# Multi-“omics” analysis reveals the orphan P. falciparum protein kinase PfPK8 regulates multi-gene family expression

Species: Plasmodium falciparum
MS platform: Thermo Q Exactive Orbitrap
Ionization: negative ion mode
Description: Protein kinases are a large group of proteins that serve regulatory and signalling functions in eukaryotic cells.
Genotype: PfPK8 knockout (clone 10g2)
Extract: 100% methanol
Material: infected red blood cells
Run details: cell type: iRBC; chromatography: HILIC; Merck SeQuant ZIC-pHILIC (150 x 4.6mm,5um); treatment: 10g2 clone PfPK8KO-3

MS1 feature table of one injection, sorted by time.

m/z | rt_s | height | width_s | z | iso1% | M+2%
245.114 | 771 | 2.8e5 | 9 | - | - | -
332.110 | 771 | 1.8e5 | 10 | - | - | -
145.051 | 771 | 1.8e5 | 58 | - | - | -
187.109 | 771 | 1.2e5 | 9 | - | - | -
422.214 | 771 | 1.0e5 | 12 | - | - | -
218.067 | 771 | 9.9e4 | 12 | - | - | -
330.077 | 771 | 9.8e4 | 11 | - | - | -
281.126 | 771 | 9.3e4 | 12 | - | - | -
208.935 | 771 | 8.8e4 | 7 | - | - | -
507.081 | 771 | 7.8e4 | 14 | - | - | -
257.078 | 771 | 6.8e4 | 12 | - | - | -
330.156 | 771 | 5.8e4 | 6 | - | - | -
802.509 | 771 | 5.3e4 | 13 | - | - | -
202.083 | 772 | 2.2e5 | 11 | - | - | -
170.833 | 772 | 1.5e5 | 46 | - | - | -
114.990 | 772 | 1.4e5 | 37 | - | - | -
158.046 | 772 | 1.4e5 | 8 | - | - | -
131.046 | 772 | 1.1e5 | 30 | - | - | -
408.202 | 772 | 1.1e5 | 8 | - | - | -
488.236 | 772 | 9.6e4 | 49 | - | - | -
383.074 | 772 | 8.8e4 | 13 | - | - | -
168.836 | 772 | 7.3e4 | 17 | - | - | -
162.054 | 772 | 6.6e4 | 7 | - | - | -
473.200 | 772 | 6.0e4 | 22 | - | - | -
87.009 | 772 | 5.8e4 | 28 | - | - | -
231.099 | 773 | 4.8e5 | 42 | - | - | -
159.066 | 773 | 1.5e5 | 30 | - | - | -
263.071 | 773 | 1.3e5 | 14 | - | - | -
224.056 | 773 | 1.1e5 | 11 | - | - | -
939.643 | 773 | 7.8e4 | 10 | - | - | -
404.014 | 773 | 6.9e4 | 15 | - | - | -
142.051 | 773 | 6.6e4 | 35 | - | - | -
188.067 | 773 | 6.3e4 | 5 | - | - | -
729.468 | 773 | 5.7e4 | 8 | - | - | -
295.984 | 773 | 5.2e4 | 7 | - | - | -
302.099 | 773 | 5.2e4 | 8 | - | - | -
387.240 | 773 | 5.1e4 | 7 | - | - | -
290.088 | 774 | 5.0e5 | 11 | 1 | 15 | -
372.223 | 774 | 3.2e5 | 18 | 1 | 15 | -
231.062 | 774 | 1.6e5 | 15 | - | - | -
